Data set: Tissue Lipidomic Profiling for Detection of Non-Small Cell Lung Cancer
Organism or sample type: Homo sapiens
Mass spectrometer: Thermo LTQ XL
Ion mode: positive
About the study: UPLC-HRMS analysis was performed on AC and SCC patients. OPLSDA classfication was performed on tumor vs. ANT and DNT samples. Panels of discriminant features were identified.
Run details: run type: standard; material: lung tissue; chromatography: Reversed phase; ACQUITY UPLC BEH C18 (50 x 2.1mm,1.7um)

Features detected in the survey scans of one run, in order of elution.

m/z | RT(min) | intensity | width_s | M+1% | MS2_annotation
135.0804 | 0.58 | 7.9e5 | 8 | - |
520.4471 | 0.58 | 7.4e5 | 7 | - |
536.2851 | 0.58 | 5.3e5 | 7 | - |
290.2688 | 0.60 | 3.4e7 | 8 | 18 |
230.2477 | 0.60 | 1.3e7 | 7 | 17 |
304.2997 | 0.60 | 1.1e7 | 8 | 24 |
475.3292 | 0.60 | 1.1e6 | 7 | 27 |
288.2893 | 0.60 | 1.0e6 | 7 | - |
455.3849 | 0.60 | 8.3e5 | 12 | 33 |
339.3006 | 0.60 | 6.4e5 | 11 | - |
260.2586 | 0.60 | 5.4e5 | 9 | - |
408.3082 | 0.60 | 5.1e5 | 18 | - |
437.3738 | 0.62 | 1.5e7 | 8 | 30 |
459.3555 | 0.62 | 8.4e6 | 8 | 28 |
482.4316 | 0.62 | 1.0e6 | 8 | - |
256.2634 | 0.62 | 1.0e6 | 11 | - |
343.2954 | 0.62 | 1.0e6 | 8 | 22 |
286.3105 | 0.62 | 9.6e5 | 9 | - |
294.2429 | 0.62 | 9.2e5 | 12 | - |
200.2371 | 0.62 | 6.1e5 | 7 | - |
186.2216 | 0.62 | 5.6e5 | 6 | - |
267.1130 | 0.62 | 5.2e5 | 7 | - |
387.1929 | 0.62 | 5.1e5 | 7 | - |
218.1750 | 0.64 | 1.1e6 | 6 | - |
368.3157 | 0.64 | 6.7e5 | 19 | 33 |
495.4268 | 0.64 | 6.6e5 | 7 | - |
350.3052 | 0.64 | 6.2e5 | 11 | - |
390.3577 | 0.66 | 5.3e6 | 8 | 26 |
272.2584 | 0.66 | 4.6e6 | 7 | 17 |
294.2063 | 0.66 | 1.7e6 | 7 | 17 |
646.5515 | 0.66 | 1.3e6 | 9 | 62 |
322.2376 | 0.66 | 1.3e6 | 6 | 26 |
221.1172 | 0.66 | 1.1e6 | 7 | - |
686.5439 | 0.66 | 1.0e6 | 8 | 42 |
434.3840 | 0.66 | 9.5e5 | 7 | 23 |
254.2479 | 0.66 | 8.6e5 | 6 | - |
455.4205 | 0.66 | 8.1e5 | 8 | 32 |
302.3057 | 0.68 | 1.2e8 | 7 | 19 |
346.3317 | 0.68 | 3.4e7 | 7 | 23 |
515.4422 | 0.68 | 6.3e5 | 7 | - |
288.2530 | 0.68 | 6.3e5 | 9 | - |
465.4051 | 0.70 | 1.6e6 | 8 | 26 |
320.2560 | 0.70 | 1.4e6 | 12 | 16 |
280.2635 | 0.70 | 1.1e6 | 14 | 20 |
290.0810 | 0.70 | 5.7e5 | 6 | - |
258.2792 | 0.72 | 4.0e6 | 7 | 16 |
296.2585 | 0.72 | 2.2e6 | 8 | 20 |
318.2404 | 0.72 | 1.1e6 | 8 | 22 |
487.3872 | 0.72 | 9.1e5 | 8 | 37 |
341.3162 | 0.72 | 7.4e5 | 8 | 23 |
191.0703 | 0.72 | 5.7e5 | 19 | - |
229.1587 | 0.72 | 5.1e5 | 5 | - |
332.3312 | 0.74 | 3.9e6 | 7 | 26 |
468.3897 | 0.74 | 6.8e5 | 8 | 21 |
512.4160 | 0.74 | 5.3e5 | 8 | - |
297.0825 | 0.76 | 1.5e6 | 8 | - |
389.1117 | 0.76 | 1.1e6 | 7 | 35 |
223.0636 | 0.76 | 1.1e6 | 7 | - |
372.3472 | 0.76 | 1.1e6 | 9 | 19 |
316.3210 | 0.76 | 6.6e5 | 8 | - |
371.1012 | 0.76 | 5.9e5 | 7 | 32 |
411.0938 | 0.76 | 5.2e5 | 7 | - |
144.9821 | 0.78 | 3.3e6 | 14 | - |
392.3135 | 0.78 | 1.6e6 | 11 | 30 |
354.3366 | 0.78 | 1.6e6 | 8 | 24 |
394.3295 | 0.78 | 1.2e6 | 8 | 24 |
370.3315 | 0.78 | 1.1e6 | 9 | 20 |
326.3782 | 0.78 | 1.0e6 | 8 | 25 |
462.4151 | 0.82 | 1.4e6 | 7 | 29 |
298.2739 | 0.82 | 8.1e5 | 9 | 20 |
343.3320 | 0.82 | 6.5e5 | 15 | - |
418.3890 | 0.84 | 7.6e6 | 7 | 24 |
300.2896 | 0.84 | 1.3e6 | 8 | 18 |
282.2791 | 0.84 | 1.2e6 | 9 | 23 |
314.3415 | 0.84 | 5.9e5 | 9 | - |
374.3631 | 0.86 | 4.9e7 | 7 | 24 |
284.3310 | 0.86 | 2.4e6 | 8 | 25 |
342.3729 | 0.86 | 6.9e5 | 8 | - |
334.3105 | 0.86 | 5.3e5 | 11 | 34 |
330.3368 | 0.87 | 1.4e8 | 7 | 21 |
477.3532 | 0.87 | 1.1e6 | 7 | 26 |
444.4047 | 0.87 | 1.1e6 | 8 | 30 |
454.2773 | 0.87 | 8.2e5 | 6 | - |
350.3052 | 0.87 | 5.8e5 | 9 | - |
400.3785 | 0.91 | 6.2e6 | 9 | 27 |
286.3102 | 0.91 | 3.5e6 | 8 | 19 |
316.3092 | 0.91 | 6.9e5 | 12 | - |
688.5203 | 0.91 | 5.0e5 | 7 | 47 |
316.8108 | 0.91 | 5.0e5 | 9 | - |
530.3480 | 0.93 | 8.3e7 | 7 | 35 |
485.2899 | 0.93 | 4.8e7 | 7 | 32 |
356.3521 | 0.93 | 2.8e7 | 9 | 23 |
507.2718 | 0.93 | 2.6e7 | 7 | 32 |
523.2457 | 0.93 | 1.4e7 | 7 | 30 |
544.3637 | 0.93 | 4.4e6 | 7 | 35 |
570.3787 | 0.93 | 3.9e6 | 7 | 32 |
558.3789 | 0.93 | 2.0e6 | 7 | 31 |
531.2745 | 0.93 | 1.4e6 | 6 | 30 |
189.1120 | 0.93 | 1.3e6 | 7 | - |
576.3320 | 0.93 | 7.9e5 | 6 | 41 |
402.3579 | 0.93 | 6.6e5 | 8 | - |
556.3441 | 0.93 | 6.5e5 | 7 | 34 |
390.3576 | 0.93 | 6.5e5 | 7 | - |
467.2794 | 0.93 | 6.0e5 | 7 | 29 |
991.5527 | 0.93 | 5.2e5 | 5 | 90 |
502.3163 | 0.95 | 3.7e7 | 7 | 34 |
543.3428 | 0.95 | 7.3e6 | 8 | 30 |
463.1304 | 0.95 | 5.6e6 | 7 | 40 |
516.3320 | 0.95 | 4.9e6 | 8 | 38 |
606.3634 | 0.95 | 3.8e6 | 7 | 32 |
337.2007 | 0.95 | 3.3e6 | 7 | 26 |
297.0823 | 0.95 | 3.1e6 | 7 | - |
508.1885 | 0.95 | 2.7e6 | 7 | 41 |
445.1199 | 0.95 | 2.6e6 | 7 | 33 |
223.0635 | 0.95 | 2.5e6 | 7 | - |
480.1571 | 0.95 | 2.2e6 | 7 | 38 |
133.1010 | 0.95 | 1.9e6 | 7 | 14 |
529.3275 | 0.95 | 1.2e6 | 7 | - |
149.0959 | 0.95 | 1.2e6 | 7 | 15 |
600.4680 | 0.95 | 8.1e5 | 8 | 36 |
573.3894 | 0.95 | 8.0e5 | 8 | 36 |
644.4943 | 0.95 | 7.2e5 | 7 | 36 |
209.1023 | 0.95 | 7.2e5 | 7 | - |
124.0871 | 0.95 | 6.9e5 | 406 | - |
726.5660 | 0.95 | 6.1e5 | 6 | 42 |
351.1803 | 0.95 | 6.0e5 | 7 | - |
171.1015 | 0.95 | 5.9e5 | 7 | - |
501.0867 | 0.95 | 5.8e5 | 7 | 46 |
256.2997 | 0.95 | 5.8e5 | 8 | - |
548.3005 | 0.95 | 5.4e5 | 8 | 31 |
336.3259 | 0.97 | 5.8e6 | 8 | 23 |
346.3314 | 0.97 | 4.7e6 | 8 | 23 |
371.1011 | 0.97 | 2.9e6 | 7 | 28 |
399.3946 | 0.97 | 1.9e6 | 9 | 24 |
415.3893 | 0.97 | 1.8e6 | 9 | 27 |
242.2841 | 0.97 | 1.1e6 | 8 | - |
556.4418 | 0.97 | 1.0e6 | 8 | 45 |
467.4570 | 0.97 | 7.4e5 | 8 | - |
298.0814 | 0.97 | 5.3e5 | 7 | - |
312.3259 | 0.97 | 5.3e5 | 11 | - |
376.3185 | 0.99 | 5.4e6 | 9 | 24 |
512.4158 | 0.99 | 1.4e6 | 8 | 30 |
392.2927 | 0.99 | 7.1e5 | 8 | 27 |
344.3158 | 0.99 | 6.0e5 | 8 | 21 |
352.3209 | 1.01 | 9.6e6 | 9 | 22 |
654.3316 | 1.01 | 8.3e6 | 7 | 38 |
637.3050 | 1.01 | 4.3e6 | 7 | 35 |
397.3789 | 1.01 | 1.4e6 | 9 | 28 |
468.3896 | 1.01 | 1.2e6 | 7 | 24 |
344.3522 | 1.01 | 6.9e5 | 8 | 23 |
410.3739 | 1.01 | 5.6e5 | 9 | - |
374.3029 | 1.03 | 5.4e6 | 9 | 22 |
682.3628 | 1.03 | 3.3e6 | 7 | 37 |
390.2768 | 1.03 | 7.6e5 | 8 | - |
659.2868 | 1.03 | 5.1e5 | 8 | 39 |
424.3634 | 1.05 | 8.8e5 | 8 | 24 |
299.3056 | 1.05 | 5.6e5 | 7 | - |
372.3471 | 1.05 | 5.1e5 | 9 | - |
386.3992 | 1.09 | 1.3e6 | 8 | 25 |
490.4460 | 1.09 | 9.0e5 | 7 | 29 |
446.4204 | 1.11 | 4.8e6 | 8 | 28 |
280.2635 | 1.11 | 1.3e6 | 8 | 18 |
402.3945 | 1.15 | 2.4e7 | 8 | 26 |
312.3624 | 1.15 | 2.4e6 | 8 | 25 |
342.3731 | 1.15 | 1.3e6 | 7 | 22 |
358.3683 | 1.19 | 6.7e7 | 8 | 23 |
429.3693 | 1.19 | 5.1e5 | 10 | 25 |
144.9821 | 1.23 | 3.4e6 | 123 | - |
122.0814 | 1.23 | 3.0e6 | 54 | - |
314.3416 | 1.27 | 1.7e6 | 10 | 21 |
554.1759 | 1.31 | 9.9e6 | 7 | 46 |
354.3365 | 1.31 | 6.4e6 | 8 | 24 |
376.3184 | 1.31 | 6.2e6 | 8 | 25 |
336.3259 | 1.31 | 3.3e6 | 8 | 23 |
582.2071 | 1.31 | 2.4e6 | 7 | 53 |
399.3944 | 1.31 | 1.7e6 | 8 | 31 |
284.3310 | 1.31 | 1.3e6 | 9 | 22 |
392.2926 | 1.31 | 1.0e6 | 8 | 25 |
519.1388 | 1.31 | 7.0e5 | 7 | 38 |
355.0696 | 1.31 | 5.7e5 | 8 | 29 |
568.1914 | 1.31 | 5.3e5 | 7 | 49 |
371.1011 | 1.33 | 6.4e6 | 7 | 28 |
270.3154 | 1.33 | 2.3e6 | 9 | 22 |
537.1492 | 1.33 | 1.6e6 | 7 | 42 |
223.0633 | 1.33 | 8.9e5 | 8 | - |
559.1314 | 1.33 | 6.3e5 | 7 | 44 |
374.3628 | 1.35 | 1.6e6 | 7 | 26 |
495.4882 | 1.35 | 5.4e5 | 8 | 37 |
256.2633 | 1.39 | 2.4e6 | 8 | 16 |
427.3030 | 1.39 | 2.3e6 | 7 | 26 |
372.3471 | 1.39 | 8.4e5 | 7 | 22 |
633.4809 | 1.39 | 5.1e5 | 7 | 39 |
282.2790 | 1.45 | 7.5e6 | 7 | 22 |
431.3844 | 1.47 | 2.3e7 | 14 | 26 |
175.1481 | 1.47 | 5.9e6 | 13 | 13 |
417.3686 | 1.47 | 2.9e6 | 14 | 24 |
445.3994 | 1.47 | 2.7e6 | 14 | 29 |
173.1325 | 1.47 | 1.9e6 | 13 | 12 |
368.3159 | 1.47 | 1.1e6 | 12 | 24 |
228.1960 | 1.49 | 8.0e7 | 13 | 14 |
408.3087 | 1.49 | 4.3e7 | 13 | 24 |
424.2823 | 1.49 | 9.3e6 | 14 | 24 |
227.2116 | 1.49 | 8.9e6 | 8 | 15 |
193.1587 | 1.49 | 7.0e6 | 13 | 14 |
271.2266 | 1.49 | 6.0e6 | 13 | 19 |
226.1800 | 1.49 | 5.7e6 | 13 | 15 |
211.1691 | 1.49 | 5.6e6 | 13 | 15 |
270.2426 | 1.49 | 4.0e6 | 13 | 18 |
229.1798 | 1.49 | 2.5e6 | 13 | 16 |
209.1535 | 1.49 | 2.5e6 | 13 | 12 |
210.1851 | 1.49 | 2.3e6 | 8 | 17 |
444.3795 | 1.49 | 1.6e6 | 14 | - |
406.2931 | 1.49 | 1.6e6 | 7 | 26 |
793.6266 | 1.49 | 1.2e6 | 6 | - |
445.3733 | 1.49 | 1.1e6 | 14 | - |
191.1429 | 1.49 | 1.1e6 | 14 | 15 |
208.1695 | 1.49 | 1.1e6 | 13 | 16 |
327.3369 | 1.49 | 9.7e5 | 7 | 26 |
149.1325 | 1.49 | 6.3e5 | 12 | - |
165.1638 | 1.49 | 6.2e5 | 12 | - |
214.1800 | 1.49 | 5.5e5 | 18 | - |
151.1481 | 1.49 | 5.1e5 | 12 | - |
256.2270 | 1.52 | 2.0e6 | 14 | 20 |
272.2218 | 1.52 | 7.4e5 | 7 | - |
691.5289 | 1.54 | 1.5e6 | 6 | 38 |
686.5737 | 1.54 | 1.2e6 | 5 | 39 |
266.1726 | 1.58 | 4.8e6 | 14 | 15 |
221.1749 | 1.58 | 3.6e6 | 14 | 11 |
362.3027 | 1.58 | 3.2e6 | 14 | 26 |
163.1481 | 1.58 | 1.6e6 | 8 | 15 |
771.6458 | 1.58 | 1.4e6 | 6 | 49 |
220.1671 | 1.58 | 1.3e6 | 8 | - |
206.1514 | 1.58 | 5.3e5 | 6 | - |
244.1908 | 1.60 | 1.5e7 | 7 | 16 |
250.1777 | 1.60 | 9.6e6 | 15 | 13 |
198.1852 | 1.60 | 2.2e6 | 8 | 13 |
287.2216 | 1.60 | 2.0e6 | 7 | 17 |
181.1586 | 1.60 | 1.9e6 | 7 | 14 |
236.1620 | 1.60 | 1.3e6 | 8 | 13 |
222.1829 | 1.60 | 1.2e6 | 14 | 13 |
245.1747 | 1.60 | 1.0e6 | 7 | - |
294.1675 | 1.60 | 1.0e6 | 7 | - |
430.3640 | 1.60 | 7.9e5 | 16 | - |
794.6311 | 1.60 | 5.3e5 | 7 | - |
249.1700 | 1.60 | 5.2e5 | 13 | - |
334.3099 | 1.74 | 1.0e6 | 17 | 24 |
467.4572 | 1.86 | 4.7e6 | 8 | 30 |
489.4390 | 1.86 | 2.1e6 | 8 | 36 |
558.4369 | 1.88 | 1.2e6 | 8 | 41 |
628.1948 | 1.92 | 1.0e7 | 8 | 56 |
371.1012 | 1.92 | 1.2e6 | 8 | 28 |
656.2259 | 1.92 | 7.3e5 | 7 | 53 |
205.0683 | 1.98 | 3.5e6 | 79 | 7 |
601.4916 | 2.00 | 5.8e5 | 11 | 44 |
455.3343 | 2.02 | 3.3e6 | 7 | 27 |
256.2271 | 2.04 | 1.1e6 | 7 | 17 |
284.2947 | 2.04 | 1.0e6 | 7 | 19 |
436.3403 | 2.04 | 6.8e5 | 8 | 36 |
310.3104 | 2.08 | 1.3e6 | 8 | 24 |
413.2662 | 2.19 | 1.5e6 | 7 | 25 |
336.3260 | 2.21 | 5.9e6 | 7 | 26 |
391.2843 | 2.21 | 1.6e6 | 9 | 24 |
456.4410 | 2.21 | 5.3e5 | 7 | - |
256.2271 | 2.23 | 1.2e6 | 7 | 20 |
436.3405 | 2.23 | 6.9e5 | 9 | - |
747.5918 | 2.25 | 1.8e6 | 6 | 53 |
742.6365 | 2.25 | 1.3e6 | 6 | 42 |
381.2975 | 2.27 | 9.0e5 | 9 | 25 |
621.3103 | 2.29 | 3.8e6 | 7 | 38 |
638.3369 | 2.29 | 3.4e6 | 7 | 40 |
643.2922 | 2.29 | 3.1e6 | 7 | 43 |
666.3681 | 2.29 | 1.4e6 | 7 | 39 |
144.1019 | 2.49 | 1.6e6 | 105 | - |
538.1448 | 2.59 | 2.2e6 | 12 | 46 |
521.1182 | 2.59 | 1.3e6 | 7 | 43 |
442.4004 | 2.61 | 1.3e6 | 40 | - |
422.3031 | 2.65 | 3.2e6 | 82 | 28 |
495.4884 | 2.73 | 3.6e6 | 7 | 33 |
517.4706 | 2.73 | 1.7e6 | 8 | 37 |
428.3847 | 2.80 | 5.6e5 | 38 | - |
702.2134 | 2.82 | 6.1e6 | 8 | 64 |
283.2243 | 2.84 | 5.5e5 | 43 | - |
443.4197 | 2.86 | 8.3e5 | 43 | - |
443.3941 | 2.88 | 6.6e5 | 77 | - |
338.3418 | 3.02 | 2.2e8 | 7 | 22 |
675.6762 | 3.02 | 4.2e7 | 7 | 50 |
321.3152 | 3.02 | 3.8e6 | 7 | 26 |
360.3235 | 3.02 | 2.5e6 | 8 | 26 |
303.3043 | 3.02 | 6.0e5 | 7 | 23 |
144.9821 | 3.14 | 2.8e6 | 52 | - |
146.9803 | 3.14 | 1.4e6 | 230 | - |
484.4723 | 3.16 | 6.2e5 | 15 | 34 |
566.1760 | 3.28 | 7.0e5 | 7 | 56 |
500.4672 | 3.34 | 1.3e6 | 7 | 38 |
585.5929 | 3.36 | 5.6e5 | 6 | 43 |
547.5197 | 3.38 | 2.0e6 | 6 | 37 |
587.5122 | 3.40 | 2.3e6 | 6 | 41 |
430.4086 | 3.40 | 8.8e5 | 50 | 16 |
429.4051 | 3.45 | 2.6e6 | 99 | - |
434.3240 | 3.47 | 5.3e5 | 111 | - |
612.1632 | 3.49 | 4.6e6 | 7 | 52 |
378.3341 | 3.49 | 9.6e5 | 245 | 28 |
443.3942 | 3.49 | 7.8e5 | 47 | - |
552.1967 | 3.51 | 1.3e6 | 6 | 39 |
423.3064 | 3.57 | 1.3e6 | 248 | - |
122.0813 | 3.65 | 5.5e6 | 5 | - |
422.3030 | 3.65 | 4.9e6 | 249 | - |
406.3295 | 3.67 | 3.3e7 | 254 | 26 |
442.4003 | 3.67 | 1.7e6 | 50 | - |
670.4671 | 3.69 | 9.7e5 | 6 | 42 |
789.6686 | 3.71 | 5.7e5 | 38 | 50 |
776.2318 | 3.73 | 5.3e6 | 6 | 71 |
556.5300 | 3.87 | 7.1e5 | 7 | 44 |
434.3604 | 3.95 | 5.2e5 | 88 | 36 |
366.3730 | 3.97 | 3.0e6 | 6 | 26 |
340.3576 | 3.97 | 1.3e6 | 6 | - |
413.2661 | 3.97 | 9.5e5 | 67 | 30 |
512.5039 | 4.06 | 7.3e6 | 7 | 35 |
462.1464 | 4.06 | 4.9e6 | 9 | 38 |
445.1200 | 4.08 | 2.1e6 | 9 | 37 |
640.1945 | 4.18 | 1.3e6 | 7 | 52 |
528.4988 | 4.26 | 8.4e6 | 7 | 35 |
686.1816 | 4.30 | 1.6e6 | 11 | 62 |
626.2153 | 4.50 | 1.0e6 | 7 | 54 |
850.2505 | 4.67 | 2.8e6 | 6 | 76 |
258.1312 | 4.67 | 8.2e5 | 253 | - |
698.4984 | 4.69 | 5.8e5 | 7 | 47 |
494.5658 | 4.81 | 1.3e6 | 8 | 38 |
466.5346 | 4.95 | 1.9e6 | 8 | 39 |
584.5612 | 5.03 | 1.1e6 | 8 | 44 |
122.0814 | 5.26 | 5.7e6 | 107 | - |
536.1660 | 5.28 | 6.9e7 | 7 | 46 |
519.1390 | 5.28 | 7.8e5 | 7 | 42 |
708.2634 | 5.30 | 6.2e5 | 7 | 52 |
731.2119 | 5.30 | 5.4e5 | 8 | 32 |
144.9821 | 5.32 | 2.7e6 | 170 | - |
540.5351 | 5.34 | 9.9e6 | 8 | 37 |
205.0682 | 5.38 | 6.2e6 | 245 | - |
719.6292 | 5.42 | 5.6e5 | 173 | - |
760.1993 | 5.44 | 5.4e5 | 7 | 58 |
1194.8176 | 5.46 | 8.8e5 | 7 | 66 |
556.5299 | 5.52 | 7.5e6 | 8 | 39 |
736.6079 | 5.54 | 9.1e5 | 153 | 47 |
381.0793 | 5.55 | 2.2e6 | 249 | - |
709.6448 | 5.63 | 5.2e5 | 170 | - |
612.5922 | 5.79 | 7.7e5 | 7 | 34 |
700.2336 | 5.79 | 6.4e5 | 8 | 62 |
366.1087 | 5.89 | 2.6e6 | 251 | - |
118.0865 | 5.89 | 1.8e6 | 179 | - |
924.2691 | 5.91 | 1.4e6 | 7 | 85 |
560.5012 | 6.08 | 1.9e6 | 12 | 40 |
520.5088 | 6.08 | 1.3e6 | 10 | 46 |
522.5973 | 6.18 | 1.6e6 | 13 | 45 |
122.0814 | 6.36 | 5.6e6 | 81 | - |
494.5659 | 6.39 | 1.2e7 | 13 | 38 |
612.5923 | 6.61 | 2.4e6 | 10 | 41 |
610.1846 | 6.75 | 9.1e7 | 11 | 53 |
365.1056 | 6.79 | 1.9e7 | 251 | - |
587.5507 | 6.79 | 1.5e6 | 9 | 33 |
609.5325 | 6.79 | 6.4e5 | 9 | 43 |
367.1102 | 6.82 | 5.8e5 | 250 | - |
721.6447 | 6.86 | 6.7e5 | 153 | - |
122.0814 | 6.93 | 5.6e6 | 25 | - |
568.5664 | 7.07 | 1.5e7 | 13 | 40 |
663.4534 | 7.18 | 2.0e7 | 14 | 45 |
685.4352 | 7.18 | 7.6e6 | 12 | 50 |
680.4798 | 7.18 | 7.1e6 | 14 | 44 |
708.5118 | 7.18 | 2.9e6 | 16 | 49 |
784.5269 | 7.18 | 2.9e6 | 14 | 51 |
721.5062 | 7.18 | 2.8e6 | 14 | 35 |
701.4091 | 7.18 | 2.2e6 | 12 | 54 |
694.4952 | 7.18 | 1.5e6 | 16 | 49 |
722.5275 | 7.18 | 1.3e6 | 16 | 50 |
1027.5509 | 7.18 | 1.2e6 | 11 | 55 |
748.5423 | 7.18 | 1.1e6 | 18 | 48 |
1068.7746 | 7.18 | 1.1e6 | 12 | 68 |
578.5116 | 7.18 | 6.5e5 | 11 | 37 |
726.4615 | 7.18 | 5.3e5 | 12 | 52 |
736.5423 | 7.18 | 5.3e5 | 16 | 64 |
584.5610 | 7.25 | 2.8e6 | 12 | 37 |
945.8471 | 7.31 | 5.5e5 | 19 | - |
597.5733 | 7.34 | 1.2e6 | 15 | - |
560.5382 | 7.34 | 6.0e5 | 15 | - |
1098.0123 | 7.37 | 6.3e7 | 10 | 74 |
576.4748 | 7.37 | 1.2e7 | 13 | 44 |
659.5924 | 7.37 | 3.8e6 | 13 | 44 |
121.9999 | 7.37 | 2.3e6 | 11 | - |
538.5537 | 7.37 | 1.9e6 | 8 | - |
520.5415 | 7.37 | 1.9e6 | 8 | - |
122.1114 | 7.37 | 1.7e6 | 10 | - |
582.5561 | 7.37 | 1.6e6 | 13 | 31 |
1113.9871 | 7.37 | 1.1e6 | 10 | 84 |
122.2229 | 7.37 | 7.5e5 | 8 | - |
520.8369 | 7.37 | 5.7e5 | 11 | - |
538.1862 | 7.37 | 5.5e5 | 11 | - |
122.1089 | 7.37 | 5.4e5 | 11 | - |
538.5199 | 7.40 | 3.7e8 | 10 | 36 | Cer 34:1;O2, C34H67NO3 [M+H]+
520.5094 | 7.40 | 3.1e8 | 10 | 37 |
560.5014 | 7.40 | 1.4e8 | 13 | 39 |
1076.0300 | 7.40 | 1.0e7 | 10 | 83 |
